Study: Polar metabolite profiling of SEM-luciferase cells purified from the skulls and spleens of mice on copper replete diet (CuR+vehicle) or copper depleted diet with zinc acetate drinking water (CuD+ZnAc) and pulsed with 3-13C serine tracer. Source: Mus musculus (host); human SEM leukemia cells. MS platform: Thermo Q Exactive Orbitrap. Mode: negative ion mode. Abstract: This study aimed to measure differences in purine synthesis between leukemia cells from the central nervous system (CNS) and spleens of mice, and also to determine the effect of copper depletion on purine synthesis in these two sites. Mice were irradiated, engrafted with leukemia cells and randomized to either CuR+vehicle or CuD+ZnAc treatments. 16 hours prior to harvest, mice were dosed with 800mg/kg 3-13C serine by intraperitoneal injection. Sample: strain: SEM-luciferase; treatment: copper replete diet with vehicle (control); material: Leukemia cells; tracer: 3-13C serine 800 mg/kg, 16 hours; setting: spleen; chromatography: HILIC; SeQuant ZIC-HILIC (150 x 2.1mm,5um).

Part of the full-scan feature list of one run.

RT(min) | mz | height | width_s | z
8.77 | 573.149 | 6.7e6 | 10 | 1
8.79 | 96.970 | 1.4e7 | 31 | -
8.79 | 131.083 | 7.5e6 | 5 | -
8.79 | 397.116 | 5.2e6 | 10 | -
8.81 | 214.049 | 1.1e8 | 13 | 1
8.81 | 390.082 | 2.7e7 | 15 | 1
8.81 | 106.996 | 1.4e7 | 25 | -
8.81 | 182.059 | 1.3e7 | 23 | 1
8.81 | 244.060 | 8.2e6 | 27 | -
8.85 | 174.041 | 3.0e7 | 13 | 1
8.85 | 131.083 | 2.1e7 | 5 | -
8.87 | 160.062 | 1.7e7 | 13 | 1
8.87 | 94.981 | 9.2e6 | 7 | -
8.91 | 132.031 | 3.1e8 | 13 | 1
8.91 | 88.041 | 9.6e6 | 17 | -
8.93 | 131.083 | 2.7e7 | 10 | 1
8.93 | 174.089 | 2.1e7 | 15 | 1
8.93 | 686.126 | 1.4e7 | 14 | 1
8.93 | 300.050 | 1.3e7 | 14 | 1
8.94 | 426.956 | 6.2e6 | 26 | 1
8.96 | 503.056 | 4.9e8 | 16 | 1
8.96 | 153.997 | 4.6e8 | 17 | 1
8.96 | 304.062 | 4.3e8 | 15 | 1
8.96 | 251.024 | 2.9e7 | 16 | 2
8.96 | 94.981 | 8.8e6 | 7 | -
8.96 | 375.039 | 8.7e6 | 32 | -
8.96 | 343.996 | 7.1e6 | 15 | 1
8.96 | 307.066 | 6.7e6 | 15 | -
8.96 | 525.038 | 5.3e6 | 17 | 1
8.98 | 115.004 | 2.9e7 | 14 | -
9.00 | 123.999 | 1.4e7 | 37 | 1
9.02 | 435.079 | 1.5e7 | 15 | 1
9.06 | 347.040 | 2.3e7 | 14 | 1
9.06 | 675.074 | 2.2e7 | 10 | 1
9.10 | 171.007 | 2.3e8 | 13 | 1
9.10 | 343.021 | 1.9e7 | 9 | 1
9.10 | 75.009 | 1.4e7 | 11 | -
9.10 | 175.995 | 1.1e7 | 11 | 2
9.12 | 129.020 | 3.7e7 | 7 | -
9.12 | 352.998 | 2.2e7 | 13 | 1
9.12 | 106.996 | 1.8e7 | 15 | -
9.12 | 363.035 | 1.3e7 | 18 | 1
9.12 | 94.981 | 1.1e7 | 8 | -
9.12 | 356.994 | 7.9e6 | 13 | 1
9.12 | 257.982 | 7.2e6 | 77 | 1
9.12 | 395.970 | 5.5e6 | 61 | -
9.14 | 176.994 | 5.4e6 | 14 | 2
9.17 | 101.025 | 1.3e7 | 6 | -
9.19 | 106.996 | 1.6e7 | 6 | -
9.19 | 94.981 | 1.1e7 | 5 | -
9.21 | 487.102 | 5.7e6 | 13 | 1
9.23 | 429.060 | 1.6e7 | 14 | 1
9.25 | 339.058 | 8.8e6 | 14 | 1
9.29 | 323.030 | 4.9e7 | 13 | 1
9.29 | 135.030 | 1.1e7 | 40 | -
9.31 | 94.981 | 1.1e7 | 11 | -
9.31 | 96.970 | 7.9e6 | 8 | -
9.31 | 515.057 | 6.5e6 | 13 | 1
9.31 | 89.025 | 4.6e6 | 41 | -
9.33 | 426.024 | 2.1e8 | 15 | 1
9.33 | 346.057 | 2.9e7 | 15 | 1
9.33 | 277.944 | 2.6e7 | 16 | 1
9.33 | 290.968 | 6.2e6 | 15 | 1
9.35 | 853.059 | 6.0e6 | 10 | 1
9.36 | 117.020 | 3.5e7 | 14 | 1
9.38 | 87.009 | 4.4e7 | 11 | 1
9.40 | 391.034 | 4.8e7 | 17 | 1
9.40 | 96.970 | 7.0e6 | 8 | -
9.42 | 191.020 | 1.9e8 | 25 | 1
9.42 | 147.030 | 1.8e8 | 24 | -
9.42 | 606.076 | 1.6e8 | 15 | 1
9.42 | 129.020 | 1.5e8 | 25 | 1
9.42 | 302.534 | 5.6e7 | 16 | 2
9.42 | 409.044 | 5.4e7 | 16 | 1
9.42 | 111.009 | 2.9e7 | 23 | 1
9.42 | 383.048 | 2.3e7 | 21 | 1
9.42 | 101.025 | 2.2e7 | 18 | 1
9.42 | 401.059 | 1.8e7 | 19 | 1
9.42 | 427.055 | 1.7e7 | 16 | 1
9.42 | 165.041 | 1.4e7 | 26 | -
9.42 | 408.048 | 1.4e7 | 16 | -
9.42 | 390.038 | 1.3e7 | 17 | -
9.42 | 361.019 | 7.5e6 | 10 | 1
9.42 | 419.069 | 7.2e6 | 17 | 1
9.44 | 87.009 | 4.9e7 | 14 | 1
9.44 | 99.009 | 1.3e7 | 26 | -
9.44 | 94.981 | 1.1e7 | 17 | -
9.44 | 85.030 | 9.9e6 | 24 | 1
9.46 | 209.031 | 3.3e7 | 22 | 1
9.48 | 148.034 | 1.0e7 | 24 | 1
9.50 | 613.144 | 5.5e6 | 11 | 1
9.50 | 341.074 | 4.9e6 | 34 | -
9.56 | 539.068 | 5.2e6 | 15 | 1
9.57 | 243.028 | 5.0e6 | 13 | -
9.61 | 78.959 | 2.7e7 | 16 | -
9.61 | 106.996 | 1.4e7 | 22 | -
9.63 | 140.012 | 4.2e8 | 16 | 1
9.63 | 281.032 | 1.3e8 | 13 | 1
9.63 | 347.041 | 1.2e8 | 15 | 1
9.63 | 488.060 | 3.5e7 | 11 | 1
9.63 | 173.017 | 1.6e7 | 13 | 2
9.63 | 422.051 | 8.4e6 | 10 | 1
9.63 | 704.093 | 8.3e6 | 10 | 1
9.63 | 845.115 | 6.7e6 | 8 | 1
9.63 | 267.074 | 5.7e6 | 13 | 1
9.63 | 563.072 | 5.6e6 | 9 | 1
9.63 | 303.014 | 5.3e6 | 14 | 1
9.65 | 101.025 | 1.5e7 | 5 | -
9.71 | 75.009 | 1.2e7 | 11 | -
9.73 | 163.025 | 2.2e7 | 15 | 1
9.73 | 105.020 | 1.1e7 | 22 | 1
9.73 | 219.979 | 9.4e6 | 18 | 1
9.75 | 96.970 | 1.1e8 | 5 | -
9.75 | 153.997 | 6.8e7 | 6 | -
9.75 | 207.015 | 2.0e7 | 15 | 1
9.75 | 94.981 | 8.4e6 | 9 | -
9.77 | 407.029 | 2.0e7 | 11 | 1
9.77 | 445.018 | 1.4e7 | 10 | 1
9.77 | 425.040 | 5.9e6 | 11 | 1
9.77 | 406.033 | 5.0e6 | 11 | -
9.78 | 237.989 | 5.8e7 | 13 | 1
9.78 | 423.024 | 9.9e6 | 10 | 1
9.80 | 175.025 | 9.4e7 | 7 | -
9.80 | 245.972 | 6.5e6 | 16 | 1
9.80 | 335.967 | 5.8e6 | 11 | -
9.82 | 78.959 | 2.8e7 | 8 | -
9.84 | 96.970 | 1.9e8 | 17 | 1
9.84 | 153.997 | 7.6e7 | 7 | -
9.84 | 94.981 | 8.8e6 | 9 | -
9.86 | 194.947 | 7.0e7 | 14 | -
9.86 | 176.936 | 5.6e7 | 14 | 1
9.86 | 292.924 | 1.3e7 | 13 | -
9.88 | 133.015 | 2.3e7 | 5 | -
9.92 | 322.046 | 1.1e7 | 14 | 1
9.92 | 420.023 | 5.0e6 | 13 | 1
9.94 | 78.959 | 2.2e7 | 9 | -
9.98 | 175.025 | 8.8e7 | 18 | -
9.98 | 333.060 | 6.4e6 | 11 | 1
10.00 | 146.046 | 5.3e6 | 36 | -
10.00 | 259.023 | 4.7e6 | 21 | 1
10.01 | 333.028 | 8.8e6 | 17 | 1
10.03 | 179.057 | 6.5e7 | 17 | 1
10.03 | 94.981 | 9.4e6 | 6 | -
10.05 | 275.022 | 6.9e7 | 12 | 1
10.07 | 133.015 | 4.4e8 | 15 | 1
10.09 | 115.004 | 4.6e7 | 15 | 1
10.09 | 274.026 | 1.7e7 | 12 | -
10.13 | 317.033 | 4.6e6 | 14 | 1
10.15 | 221.061 | 5.9e6 | 15 | 1
10.17 | 445.055 | 6.2e7 | 13 | 1
10.17 | 111.009 | 1.1e7 | 22 | -
10.19 | 135.030 | 2.8e7 | 9 | -
10.19 | 173.010 | 1.6e7 | 29 | 1
10.19 | 480.983 | 5.8e6 | 14 | 1
10.23 | 175.025 | 6.9e7 | 14 | -
10.23 | 101.025 | 6.8e6 | 16 | -
10.24 | 153.997 | 7.7e7 | 23 | -
10.24 | 349.023 | 1.9e7 | 23 | 1
10.24 | 348.027 | 4.9e6 | 23 | -
10.32 | 94.981 | 1.0e7 | 23 | -
10.36 | 423.024 | 1.7e8 | 14 | 1
10.36 | 422.027 | 4.2e7 | 14 | -
10.38 | 153.997 | 8.3e7 | 9 | -
10.38 | 207.015 | 4.9e7 | 18 | 1
10.38 | 106.996 | 2.0e7 | 23 | -
10.38 | 123.999 | 1.0e7 | 15 | -
10.40 | 135.030 | 2.2e8 | 20 | 1
10.42 | 425.028 | 5.9e6 | 14 | -
10.49 | 565.050 | 9.9e7 | 14 | 1
10.49 | 101.025 | 6.7e6 | 47 | -
10.51 | 282.021 | 1.9e7 | 15 | 2
10.55 | 261.949 | 4.8e7 | 16 | 1
10.57 | 264.474 | 5.4e6 | 14 | 1
10.57 | 284.979 | 4.9e6 | 14 | 2
10.59 | 426.024 | 7.5e7 | 15 | 1
10.59 | 263.476 | 4.4e7 | 14 | 2
10.59 | 527.958 | 3.1e7 | 16 | 1
10.59 | 78.959 | 1.3e7 | 16 | -
10.61 | 505.990 | 2.8e8 | 16 | 1
10.61 | 516.974 | 1.6e7 | 11 | 2
10.61 | 363.039 | 1.3e7 | 17 | 1
10.63 | 362.052 | 1.3e7 | 16 | 1
10.67 | 402.996 | 4.8e7 | 16 | 1
10.69 | 241.012 | 5.4e6 | 14 | 1
10.70 | 153.997 | 8.9e7 | 18 | -
10.72 | 132.031 | 1.7e7 | 15 | 1
10.72 | 175.036 | 1.6e7 | 13 | 1
10.74 | 123.999 | 1.1e7 | 16 | -
10.78 | 134.048 | 1.1e7 | 31 | -
10.80 | 259.023 | 4.7e6 | 13 | 1
10.84 | 135.030 | 5.8e7 | 16 | -
10.95 | 118.999 | 1.3e7 | 15 | 1
10.99 | 153.997 | 1.0e8 | 17 | -
11.01 | 184.986 | 1.4e7 | 16 | 1
11.11 | 175.025 | 4.6e7 | 10 | -
11.13 | 153.997 | 1.1e8 | 8 | -
11.13 | 402.012 | 1.9e7 | 14 | 1
11.13 | 123.999 | 1.5e7 | 22 | -
11.15 | 106.996 | 2.7e7 | 61 | -
11.15 | 198.004 | 1.5e7 | 54 | 1
